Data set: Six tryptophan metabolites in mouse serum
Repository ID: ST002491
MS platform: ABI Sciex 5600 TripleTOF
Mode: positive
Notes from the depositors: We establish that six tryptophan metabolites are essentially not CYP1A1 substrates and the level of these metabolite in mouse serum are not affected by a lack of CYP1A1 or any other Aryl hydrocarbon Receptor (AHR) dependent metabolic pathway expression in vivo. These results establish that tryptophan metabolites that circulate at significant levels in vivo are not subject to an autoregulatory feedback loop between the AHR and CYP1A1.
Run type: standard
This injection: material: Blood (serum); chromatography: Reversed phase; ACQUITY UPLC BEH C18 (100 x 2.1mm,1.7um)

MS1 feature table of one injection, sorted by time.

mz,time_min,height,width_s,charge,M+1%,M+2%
55.0118,10.32,1.0e2,18,-,-,-
301.0746,10.32,9.1e1,47,-,-,-
67.0214,10.32,8.1e1,85,-,-,-
142.9639,10.32,7.5e1,26,-,-,-
184.8848,10.32,5.7e1,39,-,-,-
80.0490,10.32,5.6e1,80,-,-,-
135.0794,10.32,4.9e1,16,-,-,-
236.9385,10.36,3.2e2,269,-,-,-
145.9291,10.36,2.9e2,10,-,-,-
255.0604,10.36,2.0e2,13,-,-,-
237.1101,10.36,2.0e2,18,-,-,-
241.8851,10.36,1.2e2,75,-,-,-
237.1463,10.36,1.2e2,36,-,-,-
141.0688,10.36,9.9e1,57,-,-,-
125.0946,10.36,8.8e1,36,-,-,-
223.1693,10.36,7.2e1,44,-,-,-
114.0921,10.36,6.5e1,16,-,-,-
109.1004,10.36,6.4e1,34,-,-,-
266.1725,10.40,9.1e2,13,-,-,-
335.1250,10.40,6.3e2,254,-,-,-
393.3007,10.40,2.7e2,16,-,-,-
327.1415,10.40,2.2e2,21,-,-,-
55.9339,10.40,2.1e2,181,-,-,-
358.1995,10.40,1.9e2,44,-,-,-
204.0981,10.40,1.8e2,16,-,-,-
544.3353,10.40,1.8e2,13,-,-,-
209.1163,10.40,1.6e2,41,-,-,-
365.1909,10.40,1.4e2,13,-,-,-
542.3168,10.40,9.9e1,21,-,-,-
251.1265,10.40,7.3e1,13,-,-,-
102.0910,10.40,7.1e1,65,-,-,-
159.1138,10.40,4.5e1,23,-,-,-
214.1807,10.49,2.0e2,13,-,-,-
236.1622,10.53,4.0e2,18,-,-,-
205.0832,10.53,5.7e1,18,-,-,-
657.2340,10.58,2.3e2,16,-,-,-
305.1567,10.58,1.5e2,21,-,-,-
164.1427,10.58,7.5e1,23,-,-,-
301.1626,10.62,1.4e2,21,-,-,-
445.1222,10.62,6.8e1,18,-,-,-
156.0410,10.62,6.3e1,73,-,-,-
213.1458,10.66,5.6e2,10,-,-,-
833.5814,10.66,1.7e2,13,-,-,-
303.8820,10.66,1.6e2,31,-,-,-
275.8881,10.66,1.5e2,26,-,-,-
762.5943,10.66,1.5e2,10,-,-,-
193.1224,10.66,1.0e2,26,-,-,-
91.5042,10.66,4.0e1,13,-,-,-
397.1825,10.71,7.9e1,34,-,-,-
145.9535,10.75,1.2e2,36,-,-,-
273.1653,10.75,9.3e1,31,-,-,-
267.1211,10.75,8.1e1,16,-,-,-
252.1569,10.75,7.7e1,21,-,-,-
377.0916,10.75,7.2e1,26,-,-,-
158.0958,10.75,5.7e1,31,-,-,-
293.1704,10.75,5.1e1,23,-,-,-
94.9660,10.75,4.5e1,16,-,-,-
186.9562,10.79,3.7e2,70,-,-,-
392.2887,10.79,2.7e2,10,-,-,-
229.1408,10.79,2.1e2,16,-,-,-
119.0863,10.79,2.0e2,16,-,-,-
519.1440,10.79,1.8e2,13,-,-,-
191.9349,10.79,1.4e2,36,-,-,-
138.9787,10.79,1.4e2,54,-,-,-
390.2550,10.79,1.2e2,31,-,-,-
213.0856,10.79,1.2e2,23,-,-,-
536.1662,10.79,1.1e2,62,-,-,-
253.1444,10.79,1.1e2,18,-,-,-
204.0966,10.79,9.9e1,36,-,-,-
223.1325,10.79,8.9e1,41,-,-,-
69.0444,10.79,8.2e1,36,-,-,-
219.1732,10.79,6.6e1,47,-,-,-
227.1245,10.84,4.4e2,8,-,-,-
610.1833,10.84,8.2e1,16,-,-,-
290.8602,10.84,7.7e1,28,-,-,-
323.1817,10.88,7.8e1,21,-,-,-
387.1970,10.88,6.2e1,18,-,-,-
285.8816,10.88,5.0e1,21,-,-,-
234.1193,10.88,5.0e1,23,-,-,-
261.1095,10.92,3.8e2,16,-,-,-
526.2893,10.92,3.6e2,26,-,-,-
163.0752,10.92,1.8e2,44,-,-,-
313.1647,10.92,1.7e2,18,-,-,-
225.1095,10.92,9.6e1,70,-,-,-
167.0711,10.92,7.4e1,34,-,-,-
203.1055,10.92,7.3e1,16,-,-,-
265.1416,10.92,7.2e1,39,-,-,-
209.9415,10.92,6.1e1,39,-,-,-
184.8842,10.92,5.5e1,44,-,-,-
226.9526,10.92,5.3e1,21,-,-,-
96.9603,10.97,6.0e2,269,-,-,-
313.1433,10.97,3.8e2,16,-,-,-
307.1140,10.97,1.4e2,13,-,-,-
313.9040,10.97,1.3e2,21,-,-,-
125.9628,10.97,1.3e2,98,-,-,-
393.2094,10.97,1.2e2,52,-,-,-
219.8982,10.97,1.1e2,28,-,-,-
371.1065,10.97,1.0e2,18,-,-,-
87.9361,10.97,6.9e1,67,-,-,-
259.1174,10.97,6.7e1,18,-,-,-
83.0598,10.97,6.7e1,23,-,-,-
177.0544,10.97,6.3e1,21,-,-,-
74.0600,10.97,5.4e1,54,-,-,-
61.0071,10.97,5.3e1,52,-,-,-
127.9603,10.97,4.7e1,10,-,-,-
257.1421,11.01,9.4e1,16,-,-,-
297.1658,11.01,5.0e1,47,-,-,-
110.0079,11.01,4.0e1,26,-,-,-
233.1510,11.05,2.7e2,10,-,-,-
193.1589,11.05,2.3e2,13,-,-,-
263.1617,11.05,6.0e1,36,-,-,-
373.2196,11.10,3.6e2,21,-,-,-
275.8903,11.10,2.0e2,8,-,-,-
437.2381,11.10,1.7e2,21,-,-,-
293.1356,11.10,1.1e2,16,-,-,-
290.8558,11.10,1.1e2,18,-,-,-
271.1532,11.10,1.0e2,13,-,-,-
307.1519,11.10,1.0e2,18,-,-,-
285.1320,11.10,9.0e1,28,-,-,-
221.1520,11.10,8.7e1,54,-,-,-
153.1274,11.10,8.2e1,21,-,-,-
212.8794,11.10,7.5e1,21,-,-,-
305.1561,11.10,7.4e1,13,-,-,-
139.9875,11.10,6.1e1,39,-,-,-
239.1271,11.10,6.0e1,31,-,-,-
135.0791,11.14,4.1e1,16,-,-,-
245.0778,11.18,2.1e2,21,-,-,-
265.1790,11.18,9.9e1,16,-,-,-
309.1674,11.18,9.6e1,67,-,-,-
542.3192,11.18,9.1e1,31,-,-,-
97.9643,11.18,8.3e1,16,-,-,-
370.8354,11.18,7.5e1,54,-,-,-
286.9214,11.18,7.4e1,41,-,-,-
367.2648,11.18,6.5e1,23,-,-,-
239.1659,11.18,5.5e1,21,-,-,-
351.2156,11.22,8.9e1,21,-,-,-
332.2087,11.22,6.5e1,23,-,-,-
279.1202,11.22,6.1e1,49,-,-,-
157.9653,11.22,5.5e1,16,-,-,-
271.0949,11.27,5.0e2,18,-,-,-
294.1696,11.27,2.1e2,18,-,-,-
447.2929,11.27,2.0e2,36,-,-,-
279.1590,11.27,1.7e2,41,-,-,-
151.1109,11.27,1.4e2,26,-,-,-
353.2300,11.27,1.3e2,13,-,-,-
296.8618,11.27,1.1e2,52,-,-,-
371.3147,11.27,8.5e1,16,-,-,-
169.0850,11.27,8.2e1,18,-,-,-
249.1468,11.27,6.7e1,31,-,-,-
197.1171,11.27,6.1e1,26,-,-,-
386.1505,11.27,5.8e1,16,-,-,-
325.1607,11.27,5.3e1,18,-,-,-
809.5903,11.31,4.8e2,16,-,-,-
173.0782,11.31,3.0e2,111,-,-,-
199.0942,11.31,1.9e2,16,-,-,-
167.9170,11.31,1.5e2,18,-,-,-
125.0924,11.31,1.3e2,31,-,-,-
157.0835,11.31,7.4e1,39,-,-,-
301.0742,11.31,6.9e1,23,-,-,-
53.9394,11.31,6.1e1,28,-,-,-
249.1100,11.35,9.3e1,31,-,-,-
343.1700,11.35,6.2e1,28,-,-,-
293.8540,11.40,9.8e1,73,-,-,-
205.0843,11.40,8.5e1,47,-,-,-
209.0805,11.40,8.4e1,23,-,-,-
253.9082,11.40,8.2e1,88,-,-,-
235.0970,11.40,7.9e1,34,-,-,-
240.1942,11.40,7.7e1,21,-,-,-
208.9433,11.44,4.7e2,298,-,-,-
309.2042,11.44,4.4e2,10,-,-,-
275.1623,11.44,2.7e2,31,-,-,-
341.0940,11.44,2.5e2,21,-,-,-
184.0578,11.44,2.3e2,85,-,-,-
412.7789,11.44,2.1e2,10,-,-,-
536.1601,11.44,1.9e2,18,-,-,-
336.1297,11.44,1.9e2,41,-,-,-
303.8842,11.44,1.8e2,75,-,-,-
266.1750,11.44,1.7e2,16,-,-,-
233.0766,11.44,1.7e2,13,-,-,-
524.2757,11.44,1.7e2,16,-,-,-
335.1547,11.44,1.1e2,13,-,-,-
137.9632,11.44,1.1e2,47,-,-,-
110.9596,11.44,1.1e2,80,-,-,-
373.1871,11.44,1.0e2,47,-,-,-
148.9328,11.44,9.6e1,41,-,-,-
77.3425,11.44,9.2e1,47,-,-,-
273.1672,11.44,8.6e1,16,-,-,-
197.0784,11.44,7.3e1,13,-,-,-
84.4964,11.44,7.2e1,57,-,-,-
239.1276,11.44,6.5e1,10,-,-,-
275.1253,11.48,8.8e1,21,-,-,-
52.0057,11.48,3.0e1,18,-,-,-
503.2905,11.53,7.9e1,18,-,-,-
371.1022,11.53,7.8e1,36,-,-,-
331.8876,11.53,6.7e1,31,-,-,-
347.1683,11.53,6.2e1,21,-,-,-
59.0486,11.53,5.8e1,18,-,-,-
525.2875,11.57,1.2e2,26,-,-,-
135.9254,11.57,8.3e1,41,-,-,-
234.0984,11.57,7.3e1,36,-,-,-
167.1052,11.57,4.3e1,26,-,-,-
356.2801,11.61,2.2e2,10,-,-,-
227.1268,11.61,1.4e2,34,-,-,-
103.9575,11.61,1.1e2,18,-,-,-
114.0911,11.61,5.1e1,60,-,-,-
522.3517,11.66,1.5e2,36,-,-,-
307.1877,11.66,7.1e1,36,-,-,-
175.1115,11.66,5.9e1,23,-,-,-
216.0840,11.66,4.0e1,21,-,-,-
112.9552,11.70,1.1e3,282,-,-,-
383.1825,11.70,4.2e2,10,-,-,-
211.1688,11.70,3.6e2,13,-,-,-
268.1878,11.70,2.6e2,16,-,-,-
273.2543,11.70,2.1e2,13,-,-,-
437.2306,11.70,1.4e2,26,-,-,-
257.1450,11.70,1.3e2,21,-,-,-
235.1668,11.70,9.8e1,21,-,-,-
355.1101,11.70,7.6e1,18,-,-,-
73.9436,11.70,7.5e1,26,-,-,-
306.8945,11.70,5.7e1,28,-,-,-
193.1580,11.74,1.6e2,52,-,-,-
175.1473,11.74,1.4e2,13,-,-,-
266.1509,11.74,1.2e2,16,-,-,-
158.1534,11.79,6.5e2,10,-,-,-
253.1800,11.79,1.5e2,16,-,-,-
195.1374,11.79,1.3e2,23,-,-,-
237.1488,11.79,9.0e1,21,-,-,-
127.0755,11.79,5.1e1,13,-,-,-
257.0729,11.87,1.0e2,16,-,-,-
253.1416,11.87,8.2e1,41,-,-,-
427.2074,11.92,3.8e2,16,-,-,-
225.1473,11.96,1.7e2,21,-,-,-
234.0953,11.96,1.1e2,31,-,-,-
311.2205,11.96,1.0e2,41,-,-,-
301.1420,11.96,9.6e1,21,-,-,-
186.9803,11.96,8.8e1,31,-,-,-
214.1804,11.96,7.8e1,23,-,-,-
525.2734,12.00,3.5e2,18,-,-,-
366.1388,12.00,3.2e2,60,-,-,-
128.9503,12.00,2.7e2,60,-,-,-
335.2192,12.00,2.5e2,26,-,-,-
315.1763,12.00,2.0e2,21,-,-,-
241.1049,12.00,2.0e2,31,-,-,-
253.1029,12.00,1.5e2,26,-,-,-
239.1617,12.00,1.3e2,18,-,-,-
193.0838,12.00,1.3e2,16,-,-,-
341.1931,12.00,1.3e2,18,-,-,-
179.0677,12.00,1.0e2,16,-,-,-
79.9964,12.00,1.0e2,31,-,-,-
317.1342,12.00,6.8e1,16,-,-,-
266.1737,12.04,1.3e2,18,-,-,-
285.1318,12.04,9.1e1,21,-,-,-
471.2346,12.09,3.2e2,26,-,-,-
277.1792,12.09,1.5e2,16,-,-,-
361.1652,12.09,1.4e2,21,-,-,-
768.5866,12.09,1.2e2,16,-,-,-
87.9352,12.09,1.1e2,16,-,-,-
139.9865,12.09,1.1e2,28,-,-,-
101.9630,12.09,9.4e1,39,-,-,-
251.1254,12.13,2.1e2,10,-,-,-
329.1570,12.13,2.1e2,41,-,-,-
339.1615,12.13,1.9e2,16,-,-,-
341.0915,12.13,1.8e2,44,-,-,-
138.9782,12.13,1.2e2,44,-,-,-
337.1678,12.17,1.2e2,18,-,-,-
117.9586,12.17,8.7e1,70,-,-,-
293.1379,12.22,1.6e2,21,-,-,-
784.1003,12.22,1.5e2,18,-,-,-
237.1108,12.22,1.4e2,21,-,-,-
229.1408,12.22,1.2e2,16,-,-,-
167.0693,12.22,9.5e1,49,-,-,-
332.2070,12.26,9.1e2,10,-,-,-
393.2948,12.26,2.8e2,36,-,-,-
431.2624,12.26,2.7e2,21,-,-,-
294.2032,12.26,2.6e2,10,-,-,-
351.2135,12.26,2.6e2,26,-,-,-
113.0592,12.26,2.5e2,26,-,-,-
437.2767,12.26,2.4e2,28,-,-,-
405.7905,12.26,1.7e2,16,-,-,-
207.1361,12.26,1.3e2,57,-,-,-
149.0222,12.30,6.4e2,10,-,-,-
376.2322,12.30,3.6e2,8,-,-,-
331.2090,12.30,2.8e2,54,-,-,-
279.1569,12.30,2.8e2,23,-,-,-
421.2648,12.30,2.1e2,8,-,-,-
279.0927,12.30,1.9e2,44,-,-,-
53.8445,12.30,1.8e2,34,-,-,-
345.1999,12.30,1.3e2,18,-,-,-
223.1332,12.30,1.1e2,57,-,-,-
590.3173,12.30,9.7e1,18,-,-,-
341.1568,12.35,1.5e2,26,-,-,-
209.1542,12.35,1.2e2,23,-,-,-
480.2799,12.39,6.2e2,13,-,-,-
267.1581,12.39,1.6e2,18,-,-,-
325.1989,12.39,1.6e2,31,-,-,-
529.2629,12.43,4.6e2,10,-,-,-
239.1634,12.48,2.1e2,16,-,-,-
497.3422,12.48,1.9e2,23,-,-,-
429.7674,12.48,1.6e2,39,-,-,-
221.1531,12.48,1.6e2,18,-,-,-
903.5283,12.56,3.4e2,28,1,86,-
893.5433,12.56,2.3e2,23,-,-,-
244.1900,12.56,2.0e2,80,-,-,-
924.5666,12.56,2.0e2,23,-,-,-
792.5570,12.61,6.0e2,18,-,-,-
623.2894,12.61,4.2e2,18,-,-,-
241.1052,12.61,2.6e2,16,-,-,-
186.2214,12.61,2.4e2,57,-,-,-
128.9561,12.61,2.4e2,23,-,-,-
866.5446,12.65,7.6e2,23,-,-,-
840.5186,12.65,4.2e2,26,-,-,-
901.5582,12.65,3.8e2,23,-,-,-
770.5660,12.65,3.3e2,18,-,-,-
929.5167,12.65,2.6e2,18,-,-,-
747.5746,12.65,2.5e2,18,-,-,-
759.5659,12.65,2.3e2,16,-,-,-
136.1118,12.65,2.1e2,52,-,-,-
776.5537,12.69,6.6e2,10,-,-,-
486.2382,12.69,4.3e2,10,-,-,-
898.5519,12.69,3.1e2,23,-,-,-
100.9561,12.69,2.7e2,47,-,-,-
860.5611,12.69,2.4e2,16,-,-,-
864.5139,12.69,2.3e2,16,-,-,-
145.9531,12.69,2.2e2,21,-,-,-
338.1671,12.69,2.2e2,26,-,-,-
432.2643,12.74,3.0e2,16,-,-,-
425.1630,12.74,2.9e2,18,-,-,-
348.2005,12.74,2.9e2,41,-,-,-
603.5323,12.74,2.6e2,34,-,-,-
900.5652,12.78,6.8e2,44,-,-,-
912.5247,12.78,5.0e2,26,-,-,-
320.1643,12.78,4.5e2,21,-,-,-
744.5537,12.82,9.9e2,21,-,-,-
350.2553,12.82,7.9e2,26,-,-,-
840.0678,12.82,6.5e2,39,-,-,-
833.6458,12.82,4.9e2,23,-,-,-
547.3533,12.82,4.1e2,23,-,-,-
809.0371,12.82,4.0e2,18,-,-,-
432.7684,12.82,3.1e2,18,-,-,-
90.5065,12.82,2.4e2,44,-,-,-
872.5501,12.86,8.2e2,10,-,-,-
890.5316,12.86,6.9e2,21,1,77,-
888.5267,12.86,5.8e2,26,-,-,-
404.7863,12.86,5.1e2,23,-,-,-
759.6241,12.86,4.0e2,13,-,-,-
441.2664,12.86,3.8e2,26,-,-,-
524.2720,12.86,3.8e2,28,-,-,-
918.0903,12.86,3.0e2,23,-,-,-
243.8834,12.86,2.1e2,31,-,-,-
878.4941,12.91,7.6e2,26,-,-,-
822.0881,12.91,7.5e2,21,-,-,-
773.5858,12.91,7.1e2,26,1,75,-
932.5050,12.91,7.1e2,21,1,82,-
500.2766,12.91,6.9e2,31,-,-,-
845.0776,12.91,6.9e2,16,-,-,-
429.2655,12.91,5.4e2,44,-,-,-
313.1430,12.91,4.7e2,36,-,-,-
867.5474,12.91,4.2e2,34,-,-,-
948.4910,12.91,4.0e2,13,-,-,-
894.5513,12.91,3.5e2,23,-,-,-
799.0972,12.91,3.0e2,28,-,-,-
411.7713,12.91,2.8e2,31,-,-,-
817.5815,12.95,6.8e2,28,-,-,-
808.0213,12.95,6.7e2,16,-,-,-
811.0970,12.95,6.5e2,18,-,-,-
405.2893,12.95,5.2e2,36,-,-,-
903.5166,12.95,5.0e2,23,-,-,-
956.5038,12.95,4.6e2,26,-,-,-
751.5388,12.95,4.3e2,41,-,-,-
548.2713,12.99,8.1e2,39,-,-,-
793.5598,12.99,7.6e2,39,-,-,-
413.7803,12.99,7.5e2,26,-,-,-
908.5040,12.99,7.5e2,28,-,-,-
627.5318,12.99,6.0e2,23,-,-,-
804.5707,12.99,5.0e2,16,-,-,-
842.5683,12.99,4.9e2,39,-,-,-
829.0592,12.99,3.7e2,16,-,-,-
400.2713,13.04,1.0e3,23,-,-,-
435.2608,13.04,1.0e3,18,-,-,-
569.3416,13.04,6.6e2,21,-,-,-
363.1642,13.04,6.1e2,36,-,-,-
913.5243,13.04,4.5e2,28,-,-,-
892.8757,13.04,4.2e2,47,-,-,-
840.5759,13.08,1.0e3,26,-,-,-
851.5604,13.08,9.9e2,36,-,-,-
545.3395,13.08,6.5e2,31,-,-,-
829.5715,13.08,5.6e2,28,-,-,-
333.2063,13.08,5.2e2,31,-,-,-
821.6278,13.08,4.5e2,21,-,-,-
846.6015,13.08,4.0e2,28,-,-,-
860.6059,13.12,1.0e3,23,-,-,-
817.0660,13.12,7.3e2,36,-,-,-
436.2537,13.17,8.7e2,34,-,-,-
742.5642,13.17,8.5e2,18,-,-,-
770.6037,13.17,8.1e2,26,-,-,-
859.5972,13.17,7.5e2,21,-,-,-
404.7919,13.17,6.0e2,16,-,-,-
843.9784,13.17,5.6e2,26,-,-,-
873.0585,13.17,3.2e2,21,2,145,-
725.5289,13.21,8.8e2,18,-,-,-
